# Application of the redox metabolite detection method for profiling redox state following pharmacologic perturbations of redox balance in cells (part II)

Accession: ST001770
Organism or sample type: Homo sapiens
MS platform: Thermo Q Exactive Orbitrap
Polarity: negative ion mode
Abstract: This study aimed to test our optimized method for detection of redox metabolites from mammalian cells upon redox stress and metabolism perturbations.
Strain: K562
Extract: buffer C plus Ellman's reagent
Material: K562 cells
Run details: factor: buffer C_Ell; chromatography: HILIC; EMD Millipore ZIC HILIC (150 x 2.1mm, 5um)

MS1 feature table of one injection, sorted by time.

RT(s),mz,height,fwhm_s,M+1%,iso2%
739,205.036,7.9e4,15,-,-
739,123.009,7.2e4,13,-,-
739,821.978,6.6e4,13,-,-
741,406.993,1.3e5,14,25,-
741,552.998,8.4e4,9,-,-
741,678.990,7.6e4,15,25,-
741,601.927,7.3e4,13,-,-
741,246.978,6.0e4,16,-,-
742,251.470,6.8e5,15,18,-
742,604.071,4.0e5,13,18,-
742,503.945,3.9e5,16,-,-
742,402.012,3.5e5,19,-,-
742,191.011,2.8e5,17,-,-
742,340.994,2.3e5,23,9,-
742,207.015,1.2e5,13,-,-
742,230.530,1.2e5,10,-,-
742,213.002,1.2e5,24,-,-
742,294.994,1.1e5,13,-,-
742,843.959,6.2e4,9,-,-
742,137.025,5.8e4,20,-,-
742,623.911,5.7e4,7,-,-
744,503.961,1.6e5,14,-,-
744,252.469,1.1e5,8,-,-
744,537.935,1.1e5,17,-,-
744,112.988,8.9e4,9,-,-
744,143.072,6.8e4,13,-,-
746,106.996,9.9e5,48,-,-
746,199.171,2.3e5,184,-,-
746,191.029,2.2e5,13,-,-
746,504.946,1.8e5,23,29,-
746,462.067,1.3e5,12,18,-
746,122.968,6.0e4,15,-,-
747,402.047,7.3e4,11,-,-
748,94.981,9.5e5,15,-,-
748,360.971,4.2e5,41,-,-
748,163.025,9.4e4,17,-,-
748,602.924,9.1e4,16,-,-
748,118.952,8.7e4,17,-,-
748,260.475,6.7e4,11,-,-
748,700.971,6.6e4,17,-,-
750,131.083,2.9e5,15,-,-
750,304.079,1.9e5,12,4,-
750,94.993,1.2e5,70,-,-
750,171.066,7.7e4,65,-,-
750,198.062,6.3e4,9,-,-
750,390.983,6.0e4,13,-,-
750,158.944,5.7e4,11,-,-
753,96.960,7.5e5,13,-,-
753,369.000,3.5e5,26,-,-
753,216.929,1.3e5,20,-,-
753,288.918,8.1e4,38,-,-
753,212.003,6.9e4,96,-,-
755,293.176,1.9e5,102,-,-
755,75.009,1.2e5,17,-,-
755,118.005,9.6e4,96,-,-
757,91.022,9.5e5,39,-,-
757,121.030,8.8e5,46,-,-
757,244.998,2.5e5,7,2,-
757,286.920,1.7e5,91,-,-
757,459.906,1.5e5,27,-,-
757,76.970,1.3e5,111,-,-
757,235.171,1.2e5,93,-,-
757,339.201,9.7e4,7,-,-
757,339.928,9.2e4,8,-,-
757,226.018,7.2e4,7,-,-
757,220.972,6.8e4,7,-,-
757,314.906,6.5e4,9,-,-
757,388.977,6.2e4,4,-,-
757,332.961,6.2e4,15,-,-
757,444.070,5.9e4,4,-,-
759,143.108,6.2e5,100,-,-
759,78.959,3.7e5,13,-,-
759,101.061,2.7e5,176,-,-
759,458.949,2.0e5,21,-,-
759,310.979,1.1e5,25,-,-
759,239.140,1.0e5,7,-,-
759,220.147,9.1e4,7,-,-
759,415.923,6.8e4,24,-,-
761,422.088,5.2e5,11,18,-
761,115.077,4.0e5,326,-,-
761,411.997,2.3e5,8,-,-
761,395.969,1.7e5,7,-,-
761,275.964,1.0e5,7,-,-
761,241.218,9.5e4,7,-,-
763,197.971,9.5e5,13,-,-
763,458.903,7.1e5,71,-,-
763,197.912,6.6e5,9,-,-
763,125.995,5.1e5,17,-,-
763,154.995,4.5e5,15,-,-
763,259.961,2.9e5,11,-,-
763,226.018,2.5e5,7,-,-
763,532.906,2.2e5,9,-,-
763,317.937,2.0e5,10,-,-
763,520.910,1.5e5,7,-,-
763,252.463,1.4e5,9,-,-
766,135.986,6.9e5,17,-,-
766,168.984,4.6e5,15,-,-
766,123.994,4.4e5,17,-,-
766,253.945,2.4e5,10,2,-
766,437.906,2.4e5,7,-,-
766,434.927,2.1e5,7,5,-
766,286.920,1.6e5,7,-,-
766,461.904,1.6e5,7,-,-
766,257.966,1.4e5,9,-,-
766,399.010,1.3e5,7,-,-
766,480.931,1.3e5,7,-,-
767,633.924,7.4e4,15,30,21
768,219.969,1.1e6,26,-,-
768,124.994,1.1e6,17,-,-
768,197.914,9.2e5,11,-,-
768,198.002,8.9e5,9,-,-
768,317.946,8.0e5,21,3,2
768,639.941,2.6e5,13,48,-
768,251.470,1.5e5,15,-,-
768,235.171,1.5e5,7,-,-
768,421.228,1.5e5,7,-,-
768,290.968,1.5e5,7,-,-
768,281.969,1.4e5,7,-,-
768,409.076,1.3e5,7,-,-
770,169.992,8.7e5,28,-,-
770,198.062,8.0e5,15,-,-
770,136.994,7.5e5,17,-,-
770,125.002,6.8e5,20,-,-
770,109.007,3.7e5,17,-,-
770,80.965,3.4e5,237,-,-
770,138.986,3.3e5,17,-,-
770,123.986,3.0e5,15,-,-
770,124.987,2.3e5,11,-,-
770,420.959,2.1e5,15,7,-
770,263.475,1.2e5,7,-,-
772,94.981,9.3e5,28,-,-
772,98.490,5.5e5,22,-,-
772,147.030,5.0e5,41,-,-
772,460.901,4.5e5,62,-,-
772,538.921,2.6e5,12,-,-
772,440.945,2.6e5,14,-,-
772,199.171,2.3e5,358,-,-
772,151.040,1.6e5,15,-,-
772,257.966,1.4e5,7,-,-
772,105.019,1.3e5,271,-,-
772,239.060,1.3e5,21,-,-
772,340.993,1.2e5,7,-,-
772,392.047,1.2e5,7,-,-
772,336.888,1.1e5,7,-,-
772,325.934,1.1e5,7,-,-
772,411.983,9.1e4,7,-,-
774,198.003,4.2e5,15,-,-
774,492.869,1.5e5,7,-,-
774,339.928,1.5e5,7,-,-
774,201.986,1.3e5,9,-,-
774,339.201,1.2e5,7,-,-
774,306.986,9.8e4,12,-,-
774,601.937,7.9e4,7,-,-
774,340.205,6.8e4,7,-,-
776,259.961,2.3e5,10,-,-
776,337.042,1.9e5,13,-,-
776,235.171,1.1e5,21,4,-
776,241.218,1.0e5,7,-,-
776,88.004,1.0e5,302,-,-
776,281.969,8.3e4,7,-,-
776,482.979,8.2e4,7,-,-
776,221.964,7.6e4,7,-,-
776,288.918,7.1e4,23,-,-
776,269.249,6.8e4,7,-,-
776,314.906,6.8e4,7,-,-
776,257.982,5.9e4,7,-,-
779,197.955,3.1e5,7,-,-
779,87.009,2.3e5,15,-,-
779,185.112,1.2e5,345,-,-
779,168.013,7.3e4,46,-,-
779,121.041,6.5e4,46,-,-
779,340.994,6.3e4,7,-,-
781,114.056,2.2e5,100,-,-
781,402.996,1.7e5,17,4,-
781,193.024,1.4e5,50,-,-
781,76.970,1.4e5,286,-,-
781,698.991,1.1e5,16,-,-
781,251.962,7.3e4,9,-,-
781,362.052,6.6e4,14,-,-
783,601.011,4.2e5,13,19,-
783,209.031,2.9e5,31,-,-
783,543.969,1.9e5,11,-,-
783,622.994,1.6e5,14,12,-
783,96.960,1.3e5,33,-,-
783,176.936,1.1e5,59,-,-
783,129.056,9.3e4,135,-,-
783,561.492,7.4e4,11,44,-
783,569.480,6.8e4,7,-,-
783,259.022,6.6e4,5,-,-
785,286.920,1.5e5,23,-,-
785,113.025,1.2e5,105,-,-
785,81.046,1.0e5,232,-,-
785,720.972,7.7e4,13,-,-
785,135.045,7.4e4,70,-,-
785,657.911,6.2e4,21,-,-
787,216.015,7.9e5,20,-,-
787,543.951,6.0e5,23,31,16
787,271.473,2.3e5,17,25,-
787,172.025,2.0e5,17,-,-
787,559.932,1.9e5,20,16,-
787,84.009,1.3e5,343,-,-
787,194.947,1.1e5,46,-,-
787,641.944,1.0e5,22,-,-
787,289.010,8.1e4,10,-,-
787,157.087,7.1e4,140,-,-
787,581.914,6.5e4,23,-,-
787,323.029,6.1e4,14,-,-
789,106.996,9.9e5,13,-,-
789,116.983,6.0e5,22,-,-
789,361.042,4.6e5,14,-,-
789,442.018,2.3e5,22,-,-
789,125.025,1.5e5,22,-,-
789,565.935,6.5e4,23,-,-
789,131.035,6.3e4,201,-,-
791,386.034,1.1e5,13,-,-
792,453.067,3.1e5,12,15,-
792,240.054,1.0e5,13,-,-
792,112.988,8.4e4,42,-,-
794,349.042,1.1e5,17,15,-
794,149.028,7.2e4,15,-,-
794,98.025,5.8e4,337,-,-
796,226.030,1.8e5,13,-,-
797,323.147,5.9e4,19,-,-
798,118.952,1.2e5,59,-,-
798,220.900,6.6e4,20,-,-
799,367.053,6.3e4,25,-,-
800,91.022,7.7e5,9,-,-
803,121.030,9.6e5,18,-,-
803,189.004,5.9e5,13,8,-
803,224.916,1.1e5,28,-,-
804,295.886,1.1e5,34,-,-
804,297.883,6.3e4,33,-,-
805,153.067,1.9e5,31,8,-
805,260.893,6.9e4,26,-,-
807,216.929,1.7e5,59,-,-
807,158.944,1.4e5,31,-,-
807,228.932,6.6e4,17,-,-
809,78.959,2.2e5,20,-,-
809,198.918,7.2e4,44,-,-
811,94.981,9.8e5,42,-,-
811,198.004,4.9e5,52,9,-
811,133.014,2.2e5,85,-,-
811,187.966,1.6e5,15,-,-
811,287.039,1.1e5,19,-,-
811,385.017,7.3e4,22,-,-
811,95.980,6.7e4,300,-,-
811,253.002,6.0e4,9,-,-
812,285.038,6.6e4,23,-,-
813,147.030,3.9e5,20,-,-
813,265.057,3.3e5,16,7,-
813,313.186,1.7e5,15,12,-
813,185.091,1.1e5,22,-,-
813,219.067,1.0e5,22,-,-
813,223.088,8.4e4,17,-,-
813,327.032,5.7e4,13,-,-
816,347.026,4.8e5,17,14,-
816,166.023,2.2e5,115,8,-
816,153.113,6.9e4,22,-,-
818,110.025,1.4e5,11,-,-
818,146.046,9.7e4,57,-,-
818,122.033,8.7e4,65,-,-
818,337.042,6.5e4,12,-,-
819,240.052,6.1e5,10,12,-
819,440.022,2.8e5,12,12,-
819,364.027,2.2e5,12,11,-
819,663.117,1.3e5,8,32,10
819,483.986,8.1e4,12,-,-
820,342.045,9.9e5,12,13,2
820,216.052,2.7e5,13,-,-
820,229.959,2.3e5,27,-,-
820,159.528,2.0e5,15,-,-
820,462.005,1.7e5,13,9,-
820,358.010,1.0e5,10,-,-
820,386.009,7.8e4,13,-,-
820,418.041,6.8e4,10,-,-
820,284.041,6.7e4,9,-,-
820,172.062,6.1e4,13,-,-
820,559.983,5.9e4,13,-,-
820,685.101,5.8e4,10,-,-
824,121.030,9.7e5,20,-,-
824,127.004,1.6e5,31,-,-
824,122.968,1.6e5,55,-,-
827,90.971,3.2e5,48,-,-
827,78.959,1.8e5,26,-,-
827,156.943,1.7e5,52,-,-
827,188.940,1.3e5,52,-,-
827,222.915,9.1e4,13,-,-
829,131.083,1.5e5,7,-,-
829,152.927,9.2e4,59,-,-
829,192.920,8.4e4,13,-,-
831,228.932,7.2e4,14,-,-
833,264.952,1.4e5,111,-,-
833,301.051,9.2e4,10,-,-
833,391.041,6.3e4,13,-,-
834,315.046,1.2e5,9,-,-
834,295.034,7.5e4,11,-,-
835,94.981,8.4e5,7,-,-
835,235.079,2.2e5,11,-,-
839,384.193,7.6e4,35,-,-
840,178.060,2.9e5,43,-,-
840,115.004,1.9e5,72,-,-
840,489.158,1.2e5,13,11,-
840,188.020,1.0e5,37,-,-
840,231.948,9.4e4,13,-,-
840,407.145,9.1e4,13,-,-
841,467.176,1.5e5,31,18,-
842,132.086,5.0e5,9,17,-
842,445.194,4.0e5,26,11,-
842,271.081,3.7e5,34,9,7
842,565.294,3.2e5,25,-,-
842,229.062,2.5e5,39,-,-
842,543.312,2.4e5,23,-,-
842,385.163,1.8e5,29,-,-
842,641.291,1.8e5,24,21,-
842,251.094,1.7e5,32,-,-
842,815.404,1.0e5,26,33,-
842,294.135,7.7e4,43,-,-
842,205.160,7.4e4,289,-,-
842,161.009,7.2e4,256,-,-
842,989.516,7.0e4,22,45,-
842,190.036,5.9e4,39,-,-
844,147.030,5.0e5,28,-,-
844,169.099,3.0e5,30,-,-
844,173.096,2.4e5,15,-,-
844,145.014,2.2e5,46,-,-
844,101.024,1.9e5,350,-,-
844,99.009,1.8e5,269,-,-
844,195.051,1.4e5,37,-,-
844,173.094,1.2e5,13,-,-
844,718.428,9.1e4,17,-,-
844,967.535,8.3e4,19,-,-
844,132.080,7.3e4,22,-,-
844,163.025,7.1e4,70,-,-
844,131.088,6.8e4,15,-,-
844,143.035,6.6e4,148,-,-
844,92.022,6.3e4,197,-,-
844,173.043,6.1e4,19,-,-
846,91.022,9.6e5,48,-,-
846,128.035,9.3e5,17,-,-
846,619.308,5.7e5,22,24,5
846,143.108,5.4e5,17,12,-
846,89.024,3.9e5,52,-,-
846,559.276,1.9e5,20,25,-
846,87.045,1.6e5,356,-,-
846,71.014,1.2e5,256,-,-
846,739.408,9.1e4,22,-,-
846,755.375,8.6e4,24,-,-
846,566.297,7.1e4,23,-,-
848,174.102,7.3e5,22,6,-
848,717.426,3.2e5,22,-,-
848,183.113,2.7e5,22,-,-
848,173.112,2.5e5,17,-,-
848,891.539,1.5e5,15,39,-
848,869.557,1.4e5,15,46,-
848,433.175,1.2e5,24,-,-
848,112.988,1.0e5,24,-,-
848,581.259,7.4e4,28,19,-
848,733.391,7.1e4,19,-,-
848,77.274,6.4e4,13,-,-
848,544.314,6.3e4,12,25,-
848,719.402,5.9e4,17,-,-
848,913.519,5.9e4,19,-,-
850,237.125,4.4e5,87,-,-
850,173.097,3.4e5,15,-,-
850,293.176,3.2e5,143,18,-
850,154.062,2.6e5,39,-,-
850,87.009,2.3e5,105,-,-
850,233.155,1.6e5,170,-,-
850,239.140,1.1e5,36,-,-
850,557.307,7.8e4,19,37,-
850,157.082,7.8e4,19,-,-
850,163.062,7.7e4,341,-,-
850,132.030,6.3e4,37,-,-
853,176.028,3.3e5,100,20,-
853,170.997,9.6e4,122,-,-
853,177.092,8.7e4,343,-,-
853,213.085,8.5e4,39,-,-
853,531.336,6.8e4,15,-,-
855,235.122,2.6e5,105,-,-
855,135.971,1.4e5,107,-,-
857,121.030,7.9e5,15,-,-
857,391.181,2.4e5,35,-,-
857,115.004,1.8e5,65,-,-
857,130.088,9.3e4,262,-,-
857,761.391,7.4e4,28,-,-
857,663.273,6.5e4,16,21,-
859,238.128,5.8e4,54,19,-
859,256.237,5.8e4,65,-,-
861,112.988,8.5e4,142,-,-
863,293.064,4.3e5,27,8,-
863,295.034,1.1e5,24,-,-
866,90.971,2.8e5,9,-,-
868,96.970,7.0e5,13,-,-
868,315.046,1.5e5,25,8,-
868,337.028,6.4e4,27,-,-
869,279.069,7.9e4,23,-,-
870,128.035,7.9e5,22,-,-
870,235.079,2.6e5,25,-,-
870,331.011,5.9e4,17,-,-
872,121.030,7.3e5,20,-,-
